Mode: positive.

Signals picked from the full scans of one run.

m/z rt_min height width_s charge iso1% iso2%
222.045 9.11 1.3e1 5 - - -
147.068 9.12 2.9e1 5 - - -
323.033 9.12 2.2e1 2 - - -
101.074 9.12 1.3e1 8 - - -
102.014 9.13 1.2e1 9 - - -
184.981 9.18 1.7e1 4 - - -
241.879 9.19 1.9e1 11 - - -
130.972 9.20 5.0e1 6 - - -
100.514 9.21 2.0e1 9 - - -
139.988 9.23 2.4e1 4 - - -
115.967 9.23 1.8e1 3 - - -
112.965 9.23 1.4e1 7 - - -
186.955 9.24 4.1e1 12 - - -
140.994 9.25 1.3e1 4 - - -
141.960 9.26 4.9e1 12 - - -
143.965 9.29 1.5e1 2 - - -
130.969 9.34 4.7e1 51 - - -
186.954 9.34 4.1e1 3 - - -
275.187 9.34 2.8e1 4 - - -
158.004 9.35 3.7e1 26 - - -
110.021 9.37 2.6e1 22 - - -
139.989 9.39 2.4e1 7 - - -
145.946 9.39 1.3e1 4 - - -
241.879 9.40 1.9e1 2 - - -
111.522 9.43 1.8e1 9 - - -
112.966 9.44 1.6e1 3 - - -
141.961 9.47 4.1e1 8 - - -
143.960 9.48 1.4e1 7 - - -
186.954 9.50 3.9e1 18 - - -
112.960 9.53 1.4e1 7 - - -
113.968 9.54 6.4e1 147 - - -
169.979 9.56 1.3e1 5 - - -
159.965 9.56 1.2e1 5 - - -
139.991 9.57 2.1e1 4 - - -
111.985 9.60 1.9e1 9 - - -
139.988 9.61 1.9e1 4 - - -
130.012 9.63 2.0e1 10 - - -
111.988 9.64 2.5e1 3 - - -
154.991 9.64 1.7e1 6 - - -
111.523 9.66 1.8e1 9 - - -
184.983 9.67 1.8e1 3 - - -
115.967 9.67 1.8e1 7 - - -
141.004 9.67 1.2e1 3 - - -
241.875 9.69 1.5e1 4 - - -
275.191 9.71 3.0e1 5 - - -
100.512 9.72 2.2e1 27 - - -
169.978 9.73 1.4e1 10 - - -
186.959 9.74 3.7e1 4 - - -
101.072 9.74 1.5e1 5 - - -
130.010 9.78 2.2e1 14 - - -
139.992 9.78 2.0e1 3 - - -
140.992 9.78 1.2e1 4 - - -
114.974 9.78 1.2e1 4 - - -
141.960 9.81 4.6e1 7 - - -
112.962 9.83 1.3e1 3 - - -
241.873 9.84 1.5e1 5 - - -
115.965 9.86 2.0e1 4 - - -
183.079 9.87 7.2e1 6 - - -
143.957 9.89 2.0e1 6 - - -
186.954 9.90 3.9e1 5 - - -
111.525 9.90 1.5e1 7 - - -
141.964 9.92 4.6e1 3 - - -
110.022 9.94 3.4e1 41 - - -
145.935 9.94 1.8e1 3 - - -
159.967 9.97 1.3e1 4 - - -
130.013 9.98 1.7e1 12 - - -
186.957 10.00 3.8e1 11 - - -
184.980 10.02 2.0e1 16 - - -
169.978 10.02 1.3e1 3 - - -
141.963 10.04 5.1e1 5 - - -
446.224 10.05 6.3e1 6 - - -
416.185 10.06 2.9e1 6 - - -
128.956 10.08 4.1e1 19 - - -
186.951 10.08 3.0e1 6 - - -
318.285 10.10 6.0e1 5 - - -
130.969 10.10 4.5e1 23 - - -
130.009 10.12 1.9e1 10 - - -
186.960 10.15 3.4e1 4 - - -
191.178 10.16 1.2e1 4 - - -
135.115 10.16 1.5e1 5 - - -
318.290 10.17 2.8e1 3 - - -
139.986 10.17 2.8e1 5 - - -
112.966 10.17 1.3e1 5 - - -
110.019 10.18 2.2e1 3 - - -
128.953 10.21 3.8e1 8 - - -
1032.427 10.21 3.3e1 8 - - -
111.524 10.21 1.7e1 9 - - -
184.988 10.21 1.7e1 4 - - -
102.019 10.22 1.3e1 3 - - -
113.968 10.22 4.7e1 6 - - -
158.003 10.23 3.1e1 32 - - -
112.519 10.24 1.3e1 4 - - -
346.280 10.25 6.4e1 5 - - -
110.022 10.25 2.6e1 6 - - -
337.224 10.26 6.9e1 6 - - -
135.118 10.26 2.3e1 6 - - -
360.292 10.27 6.4e1 13 - - -
573.189 10.28 1.5e1 5 - - -
704.277 10.29 6.6e1 5 2 64 -
633.230 10.29 2.0e1 3 - - -
515.280 10.30 5.6e1 4 - - -
779.243 10.30 2.1e1 4 - - -
229.139 10.30 1.9e1 6 - - -
575.218 10.30 1.9e1 4 - - -
1044.422 10.30 1.4e1 4 - - -
677.325 10.31 7.7e1 5 - - -
366.128 10.31 7.4e1 5 2 51 -
368.128 10.31 6.7e1 5 - - -
569.193 10.31 3.0e1 4 - - -
706.778 10.31 2.9e1 5 2 104 -
262.220 10.31 2.6e1 5 - - -
285.106 10.31 1.4e1 4 - - -
111.983 10.32 1.7e1 4 - - -
336.245 10.33 2.2e1 6 - - -
115.966 10.33 2.1e1 6 - - -
368.119 10.35 4.1e1 4 - - -
678.318 10.35 2.1e1 3 - - -
366.633 10.36 2.0e1 5 - - -
404.315 10.37 5.8e1 9 1 30 -
390.302 10.37 5.1e1 5 - - -
368.629 10.38 1.7e1 5 - - -
261.210 10.38 4.9e1 3 - - -
158.007 10.39 2.4e1 3 - - -
432.187 10.42 1.8e1 5 - - -
337.235 10.42 1.4e1 3 - - -
110.022 10.44 2.8e1 12 - - -
111.986 10.44 1.3e1 3 - - -
141.959 10.45 2.9e1 4 - - -
336.237 10.45 2.1e1 5 - - -
412.186 10.46 4.8e1 3 - - -
1048.409 10.46 2.0e1 2 - - -
143.964 10.46 1.6e1 8 - - -
182.973 10.46 1.3e1 7 - - -
112.521 10.46 1.2e1 3 - - -
452.213 10.47 7.1e1 7 1 21 -
540.271 10.47 6.4e1 7 - - -
332.131 10.47 1.7e1 4 - - -
617.194 10.48 2.9e1 7 - - -
286.611 10.48 2.7e1 3 - - -
240.095 10.48 2.7e1 3 - - -
130.006 10.49 1.8e1 6 - - -
154.984 10.49 1.8e1 4 - - -
336.241 10.49 1.6e1 4 - - -
113.966 10.49 4.4e1 5 - - -
241.876 10.49 1.4e1 6 - - -
113.970 10.50 4.9e1 5 - - -
111.522 10.50 2.3e1 14 - - -
140.994 10.51 1.5e1 5 - - -
497.278 10.57 3.8e1 6 - - -
368.120 10.57 2.7e1 5 2 56 -
704.774 10.57 1.6e1 4 - - -
460.236 10.57 1.5e1 5 - - -
275.191 10.58 4.8e1 4 - - -
515.283 10.58 4.2e1 6 - - -
705.285 10.58 4.1e1 4 - - -
677.324 10.58 3.3e1 4 1 27 -
705.773 10.58 2.0e1 4 - - -
516.280 10.58 1.2e1 4 - - -
367.125 10.59 4.7e1 7 2 37 -
113.969 10.59 4.4e1 3 - - -
141.959 10.59 3.3e1 3 - - -
659.316 10.59 3.2e1 5 - - -
577.234 10.60 4.2e1 7 - - -
617.219 10.60 3.7e1 4 - - -
115.967 10.60 1.6e1 7 - - -
595.245 10.61 7.5e1 6 - - -
157.997 10.61 2.7e1 3 - - -
112.962 10.61 1.3e1 7 - - -
596.235 10.62 2.1e1 5 - - -
468.273 10.63 3.8e1 6 - - -
112.518 10.63 1.3e1 4 - - -
100.512 10.64 2.9e1 43 - - -
139.990 10.64 2.4e1 8 - - -
733.244 10.64 1.4e1 4 - - -
115.970 10.65 1.8e1 8 - - -
578.236 10.65 1.2e1 3 - - -
186.958 10.66 3.8e1 4 - - -
111.990 10.66 1.6e1 4 - - -
256.296 10.70 2.8e1 5 - - -
154.992 10.71 1.6e1 3 - - -
492.237 10.72 4.5e1 5 - - -
112.522 10.72 1.4e1 5 - - -
540.261 10.73 2.7e1 3 - - -
494.283 10.74 3.5e1 9 - - -
113.019 10.75 1.5e1 7 - - -
521.233 10.82 2.5e1 5 - - -
186.960 10.84 3.6e1 3 - - -
110.021 10.84 3.0e1 30 - - -
128.951 10.86 2.7e1 3 - - -
111.522 10.86 2.3e1 7 - - -
353.245 10.87 1.2e1 5 - - -
115.968 10.87 1.8e1 6 - - -
100.512 10.89 3.0e1 20 - - -
143.964 10.89 1.9e1 8 - - -
1016.430 10.90 1.8e1 6 - - -
775.361 10.92 2.5e1 4 - - -
113.968 10.93 4.6e1 45 - - -
595.227 10.95 1.5e1 4 - - -
351.127 10.96 3.0e1 4 - - -
317.191 10.96 1.5e1 3 - - -
241.874 10.96 1.4e1 4 - - -
351.135 10.97 2.8e1 4 - - -
111.524 10.97 1.8e1 8 - - -
577.237 10.98 3.8e1 4 - - -
128.955 10.98 2.7e1 8 - - -
1017.454 10.98 1.6e1 6 - - -
141.959 11.01 3.5e1 8 - - -
430.852 11.02 2.5e1 4 - - -
158.958 11.06 6.3e1 5 - - -
130.014 11.07 1.4e1 7 - - -
696.365 11.08 2.2e1 3 - - -
112.522 11.08 1.3e1 5 - - -
130.970 11.09 2.3e1 14 - - -
701.304 11.10 5.4e1 6 - - -
259.199 11.10 3.9e1 6 - - -
494.287 11.10 2.7e1 6 - - -
533.674 11.10 1.5e1 2 - - -
229.041 11.11 2.8e1 5 - - -
139.992 11.11 2.7e1 4 - - -
241.186 11.11 2.6e1 3 - - -
600.123 11.11 1.8e1 6 - - -
337.265 11.11 1.4e1 3 - - -
112.965 11.11 1.2e1 5 - - -
1065.331 11.12 4.9e1 4 1 52 -
991.405 11.12 4.6e1 5 - - -
563.137 11.12 3.4e1 5 - - -
534.177 11.12 1.8e1 3 - - -
111.987 11.12 1.4e1 4 - - -
1063.342 11.13 3.9e1 5 - - -
1064.317 11.13 3.0e1 6 - - -
302.964 11.13 2.4e1 3 - - -
550.273 11.13 2.3e1 6 - - -
115.971 11.13 2.3e1 5 - - -
731.121 11.13 2.0e1 2 - - -
600.135 11.13 1.8e1 7 - - -
536.254 11.13 1.5e1 5 - - -
561.132 11.14 6.9e1 2 1 39 -
247.054 11.15 2.5e1 4 - - -
139.989 11.15 3.0e1 7 - - -
158.001 11.15 2.8e1 3 - - -
141.965 11.15 2.8e1 2 - - -
110.021 11.16 3.1e1 8 - - -
983.459 11.18 7.9e1 3 - - -
130.010 11.18 1.4e1 8 - - -
1004.427 11.18 1.4e1 4 - - -
186.955 11.19 2.9e1 4 - - -
115.966 11.19 2.4e1 4 - - -
101.075 11.19 1.2e1 7 - - -
494.280 11.20 2.6e1 8 - - -
577.166 11.20 2.2e1 4 - - -
500.240 11.21 5.5e1 6 1 26 -
158.961 11.21 5.3e1 26 - - -
392.159 11.21 2.6e1 5 - - -
956.496 11.21 2.3e1 7 - - -
532.181 11.21 2.2e1 5 - - -
111.524 11.22 2.5e1 3 - - -
128.955 11.23 2.2e1 7 - - -
145.950 11.23 1.8e1 6 - - -
997.533 11.24 6.2e1 4 1 61 -
100.016 11.24 1.2e1 4 - - -
333.230 11.25 7.6e1 3 - - -
240.090 11.25 4.9e1 4 - - -
288.618 11.25 4.5e1 6 - - -
547.258 11.25 4.2e1 5 2 49 -
334.137 11.25 1.5e1 4 - - -
548.253 11.26 5.1e1 4 - - -
502.293 11.26 2.7e1 6 1 41 -
521.626 11.26 2.6e1 5 - - -
184.070 11.26 2.3e1 4 - - -
289.621 11.26 1.6e1 5 - - -
287.615 11.26 3.9e1 4 - - -
603.206 11.27 4.2e1 7 - - -
130.964 11.27 1.8e1 6 - - -
604.187 11.28 1.9e1 5 - - -
603.197 11.29 3.7e1 6 - - -
775.370 11.29 1.7e1 4 - - -
632.148 11.30 7.9e1 7 - - -
634.166 11.30 4.9e1 5 - - -
597.280 11.30 3.4e1 5 - - -
158.005 11.30 2.2e1 11 - - -
620.228 11.30 1.9e1 7 - - -
1151.408 11.30 1.9e1 4 - - -
366.354 11.30 1.3e1 3 - - -
596.266 11.31 7.2e1 7 - - -
111.984 11.31 1.2e1 8 - - -
560.334 11.33 7.5e1 5 - - -
511.219 11.33 2.8e1 3 - - -
229.133 11.33 1.5e1 3 - - -
335.241 11.34 8.0e1 4 1 20 -
1051.527 11.34 7.5e1 4 - - -
1052.506 11.34 3.5e1 4 - - -
111.524 11.34 2.8e1 8 - - -
617.205 11.34 2.1e1 3 - - -
279.218 11.34 1.6e1 3 - - -
570.220 11.34 1.5e1 3 - - -
287.104 11.34 1.3e1 3 - - -
112.520 11.34 1.2e1 3 - - -
546.317 11.35 7.3e1 4 - - -
569.198 11.35 3.8e1 6 - - -
1036.505 11.35 2.2e1 5 - - -
286.104 11.35 1.9e1 5 - - -
544.740 11.35 1.4e1 4 - - -
229.140 11.37 1.5e1 5 - - -
482.288 11.37 6.2e1 5 - - -
533.309 11.37 3.2e1 2 - - -
338.260 11.37 2.9e1 6 - - -
701.330 11.37 2.5e1 4 - - -
139.993 11.38 3.8e1 3 - - -
128.955 11.40 2.4e1 6 - - -
110.022 11.41 3.1e1 28 - - -
354.261 11.42 3.9e1 2 - - -
182.962 11.42 1.8e1 4 - - -
141.001 11.42 1.6e1 4 - - -
275.191 11.43 2.4e1 5 - - -
241.877 11.43 1.4e1 7 - - -
275.186 11.44 2.3e1 4 - - -
293.200 11.45 1.9e1 3 - - -
460.256 11.46 6.0e1 4 - - -
229.039 11.46 4.3e1 4 - - -
141.961 11.46 2.7e1 5 - - -
775.354 11.46 1.8e1 6 - - -
559.130 11.47 4.1e1 7 - - -
241.190 11.47 2.6e1 5 - - -
1035.363 11.47 1.8e1 3 - - -
443.161 11.47 1.2e1 5 - - -
561.140 11.48 5.1e1 7 - - -
558.125 11.48 3.4e1 5 - - -
565.159 11.48 1.8e1 6 - - -
956.462 11.48 1.6e1 3 - - -
984.468 11.48 6.4e1 4 1 65 -
563.152 11.48 3.5e1 4 - - -
1013.434 11.48 2.8e1 6 - - -
115.968 11.48 2.2e1 8 - - -
1024.485 11.49 3.9e1 4 - - -
523.323 11.50 4.7e1 4 - - -
563.141 11.50 3.4e1 7 - - -
1046.453 11.50 1.8e1 4 - - -
412.186 11.52 5.2e1 6 - - -
287.615 11.52 2.8e1 4 - - -
541.219 11.52 1.3e1 3 - - -
642.196 11.52 1.2e1 5 - - -
523.985 11.53 2.0e1 5 - - -
549.252 11.53 1.5e1 3 - - -
452.206 11.53 6.6e1 5 - - -
288.614 11.54 2.2e1 6 - - -
128.955 11.55 1.9e1 3 - - -
130.009 11.55 1.4e1 8 - - -
530.214 11.56 1.4e1 3 - - -
602.205 11.57 1.3e1 3 - - -
544.743 11.58 2.2e1 5 - - -
182.969 11.58 2.0e1 3 - - -
405.238 11.58 1.3e1 6 - - -
186.957 11.59 2.7e1 9 - - -
141.960 11.59 2.3e1 3 - - -
546.316 11.59 7.8e1 4 - - -
497.277 11.59 6.5e1 6 - - -
533.313 11.59 5.4e1 4 - - -
571.194 11.59 4.6e1 3 - - -
515.287 11.59 3.5e1 6 - - -
286.107 11.59 2.5e1 6 - - -
553.240 11.59 2.2e1 4 - - -
1053.525 11.59 2.1e1 4 - - -
641.204 11.59 2.0e1 4 - - -
271.049 11.59 1.6e1 3 - - -
543.240 11.60 6.1e1 2 - - -
635.149 11.60 4.5e1 5 - - -
544.231 11.60 3.2e1 5 - - -
329.252 11.61 2.2e1 4 - - -
523.223 11.61 1.7e1 3 - - -
113.017 11.62 2.0e1 7 - - -
569.206 11.63 2.4e1 4 - - -
143.962 11.64 2.7e1 5 - - -
111.526 11.66 2.3e1 8 - - -
651.172 11.68 2.6e1 5 - - -
141.958 11.68 2.4e1 3 - - -
650.153 11.68 2.3e1 6 - - -
100.018 11.68 1.6e1 6 - - -
557.084 11.68 1.2e1 5 - - -
580.239 11.69 3.7e1 4 - - -
112.521 11.69 1.7e1 8 - - -
130.009 11.69 1.5e1 6 - - -
619.234 11.69 6.9e1 7 - - -
653.175 11.69 3.1e1 4 - - -
101.073 11.69 1.6e1 8 - - -
186.964 11.70 2.4e1 7 - - -
141.963 11.71 3.9e1 6 - - -
339.262 11.71 1.4e1 7 - - -
523.237 11.72 1.7e1 4 - - -
158.002 11.75 3.1e1 15 - - -
335.131 11.75 2.6e1 4 - - -
113.967 11.76 4.5e1 20 - - -
143.964 11.77 2.6e1 5 - - -
110.021 11.79 3.3e1 63 - - -
128.952 11.79 2.4e1 14 - - -
158.961 11.80 5.2e1 17 - - -
454.260 11.80 3.6e1 4 - - -
140.992 11.80 1.9e1 4 - - -
100.513 11.81 3.3e1 32 - - -
110.025 11.82 2.3e1 6 - - -
112.521 11.83 1.6e1 4 - - -
